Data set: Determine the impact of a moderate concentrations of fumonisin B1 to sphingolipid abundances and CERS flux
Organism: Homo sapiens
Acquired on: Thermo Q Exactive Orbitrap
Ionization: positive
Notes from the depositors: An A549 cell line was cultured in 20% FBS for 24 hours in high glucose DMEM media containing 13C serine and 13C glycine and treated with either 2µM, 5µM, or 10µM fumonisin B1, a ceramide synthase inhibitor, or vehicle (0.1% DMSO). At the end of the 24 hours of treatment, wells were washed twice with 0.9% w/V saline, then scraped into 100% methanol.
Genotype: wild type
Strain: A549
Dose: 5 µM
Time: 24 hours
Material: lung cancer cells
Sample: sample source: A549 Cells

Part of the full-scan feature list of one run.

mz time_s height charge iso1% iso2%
756.327 697 2.8e6 - - -
581.493 697 2.7e6 1 44 -
762.505 697 2.3e6 - - -
740.523 698 4.6e7 1 48 49
766.575 698 1.3e7 1 48 11
599.504 698 8.4e6 1 41 12
788.296 698 2.1e6 1 37 -
854.568 698 2.8e6 1 48 -
882.601 698 2.3e6 1 65 -
1614.148 698 2.0e6 1 121 -
832.585 699 6.2e7 1 51 16
692.559 699 2.6e7 1 43 9
718.529 699 6.9e6 - - -
1590.148 699 4.7e6 1 94 -
1529.137 699 2.9e6 - - -
710.512 699 2.9e6 1 49 -
1504.133 700 5.4e6 1 91 42
657.582 700 3.0e6 - - -
790.539 701 1.4e7 1 49 41
1528.132 701 2.6e6 - - -
808.586 701 3.1e8 1 52 14
746.570 701 2.4e8 1 47 11
830.567 701 1.3e7 1 46 -
1554.149 701 8.7e6 1 105 44
1566.145 701 7.1e6 1 110 -
1493.136 701 3.5e6 1 47 -
1509.164 701 2.0e6 1 76 44
751.601 702 7.3e7 1 44 11
1616.164 702 5.0e6 1 106 68
750.596 702 2.7e6 - - -
1559.179 702 2.4e6 1 95 67
1592.163 702 6.8e6 1 74 37
1530.148 702 4.4e6 1 92 50
1574.116 702 3.3e6 1 89 84
1526.108 702 2.2e6 1 63 -
1550.114 703 2.7e6 1 98 82
1512.101 703 2.5e6 1 90 -
709.554 703 1.2e7 1 38 10
858.601 703 6.5e6 - - -
704.523 703 3.1e6 1 43 -
568.535 703 2.8e6 1 37 -
1532.069 703 2.6e6 1 105 -
766.539 704 8.1e7 1 53 47
625.519 704 1.3e7 1 47 10
792.591 704 8.1e6 1 48 16
742.539 705 1.7e7 1 48 30
788.520 705 3.7e6 1 68 -
601.519 705 3.1e6 1 51 -
859.604 705 2.7e6 - - -
674.512 705 9.6e6 1 46 15
780.590 705 2.2e6 1 56 -
736.529 706 2.4e6 1 43 -
716.559 706 2.8e7 1 41 -
1484.922 706 6.6e6 1 86 73
784.585 707 2.0e8 1 51 14
731.607 707 3.3e7 1 50 46
794.568 707 4.9e6 1 46 -
849.291 707 4.3e6 1 30 -
740.556 707 2.7e6 1 62 -
856.583 707 2.5e6 1 55 -
772.585 708 1.0e8 1 47 12
832.264 708 8.2e6 1 32 5
1194.819 708 6.6e6 1 96 40
820.585 708 3.8e6 - - -
790.575 708 1.1e7 1 47 -
1518.148 709 1.0e7 1 70 -
1543.152 709 4.8e6 - - -
520.509 709 2.3e6 1 39 -
1480.130 709 2.2e6 1 93 38
1500.097 709 2.9e6 1 88 -
734.570 710 6.4e8 1 45 12
756.552 710 2.3e7 1 48 -
730.539 710 5.9e6 1 47 -
1452.137 710 5.2e6 1 95 49
1506.149 710 5.0e6 1 110 44
1568.161 710 4.2e6 - - -
718.575 710 7.8e7 1 45 9
1468.133 710 2.3e7 1 90 39
1482.091 710 6.7e6 1 102 -
792.554 710 3.8e6 - - -
1502.106 710 3.7e6 1 67 -
607.509 710 2.7e6 1 46 -
748.528 711 5.8e7 1 48 24
821.602 711 2.1e6 - - -
796.585 711 1.4e7 1 51 -
665.583 711 5.1e6 1 51 12
1569.168 711 4.5e6 - - -
1500.142 711 3.6e6 1 99 56
692.523 711 2.8e6 1 33 40
770.510 711 2.4e6 1 46 -
766.574 712 5.9e7 1 49 -
834.601 712 5.6e7 1 52 14
704.559 712 5.0e6 1 40 -
754.538 712 4.5e6 1 61 -
766.678 712 1.3e7 1 41 12
1458.091 712 9.5e6 1 78 52
1468.927 712 3.4e6 1 86 100
794.596 712 2.4e6 1 19 -
1472.048 712 2.3e6 1 121 73
742.575 713 1.2e7 1 43 -
846.280 713 3.4e6 1 34 -
724.528 713 2.2e8 1 48 19
1494.149 713 1.5e7 1 89 47
1448.049 713 1.4e7 1 94 68
583.508 713 1.2e7 1 44 10
746.510 713 6.1e6 1 40 -
1508.106 713 5.4e6 1 75 -
1526.156 713 3.2e6 1 79 -
816.590 713 3.1e6 1 67 -
1485.955 713 2.8e6 1 102 -
1478.155 713 2.6e6 1 81 47
610.184 714 1.3e7 1 46 30
768.589 714 5.6e7 1 47 12
1484.106 714 5.4e7 1 108 54
1528.170 714 8.4e6 1 86 39
1544.162 714 6.9e6 1 88 -
700.528 714 6.4e6 1 40 18
1594.179 714 4.1e6 1 88 -
706.574 714 3.9e6 1 59 -
1505.172 714 2.5e6 1 42 -
744.591 715 2.0e7 1 45 16
571.579 715 6.0e6 1 34 -
822.601 715 4.4e6 1 63 12
553.568 715 1.2e7 1 39 10
1461.106 715 2.7e6 1 73 40
1534.120 715 2.6e6 1 129 -
760.585 716 2.6e9 1 48 12
760.304 716 6.7e8 1 30 4
1520.164 716 2.2e8 1 93 45
777.328 716 2.2e8 1 31 5
782.567 716 5.4e7 1 46 -
1519.597 716 2.4e7 1 71 22
774.542 716 6.2e6 1 56 31
798.540 716 5.4e6 1 59 -
1504.168 716 3.5e6 - - -
820.359 716 2.1e7 1 33 7
1536.623 716 1.8e7 1 72 25
1541.579 716 3.4e6 1 72 -
1552.170 716 2.6e6 1 107 -
798.258 716 2.6e6 1 40 -
782.283 717 1.3e7 1 28 6
792.590 717 1.5e7 1 55 -
818.606 717 4.3e6 1 54 -
718.538 718 6.2e7 1 42 43
1478.117 718 2.2e7 1 96 89
577.519 718 1.9e7 1 39 9
860.617 719 7.3e6 1 72 17
1570.178 719 6.9e6 1 88 -
730.574 719 3.3e6 1 42 -
1508.161 719 2.9e6 1 80 30
1510.122 719 1.7e7 1 108 68
750.544 720 7.6e7 1 50 27
735.628 720 3.9e6 1 36 -
1468.075 720 3.4e6 1 72 85
733.623 720 3.1e6 1 34 -
784.571 720 2.9e6 - - -
772.525 720 2.4e6 1 54 -
740.521 720 2.4e6 1 44 -
748.586 720 2.2e7 1 48 13
550.629 720 2.1e7 1 38 8
609.524 720 4.1e6 1 64 -
1554.187 720 3.0e6 1 113 59
1550.639 720 2.0e6 1 81 -
794.606 721 4.3e7 1 51 14
1533.613 721 5.1e6 1 82 22
1514.138 721 2.3e6 1 40 -
774.318 721 1.7e8 1 32 6
791.344 721 3.4e7 1 30 7
1536.138 721 6.1e6 1 91 70
1547.629 721 3.9e6 1 68 29
732.591 722 8.6e6 1 43 13
796.299 722 4.3e6 1 50 -
834.375 722 3.3e6 1 32 -
803.632 722 6.1e7 1 48 13
1546.180 722 3.9e7 1 106 50
834.601 722 3.7e7 1 55 -
808.583 722 3.1e7 1 51 -
1504.132 722 8.1e6 1 104 84
1563.211 722 3.4e6 1 78 57
1580.200 722 2.9e6 1 87 42
1594.179 722 2.8e6 1 102 -
802.626 722 2.7e6 - - -
824.556 722 2.7e6 1 64 -
786.601 723 9.2e8 1 50 14
1572.195 723 4.0e7 1 85 50
798.601 723 9.9e6 1 45 -
1589.226 723 5.2e6 1 99 53
1530.147 723 1.5e7 1 101 66
766.536 724 4.6e6 1 45 -
1488.100 724 4.6e6 1 100 107
1620.195 724 3.5e6 - - -
1622.206 724 2.8e6 1 81 48
744.554 724 1.3e8 1 45 27
603.535 724 2.7e7 1 38 8
792.554 724 1.3e7 1 50 73
651.535 725 2.1e6 1 53 -
1596.195 725 1.2e7 1 102 56
1621.198 725 3.1e6 - - -
832.583 726 5.4e6 - - -
1528.130 726 3.0e6 1 103 -
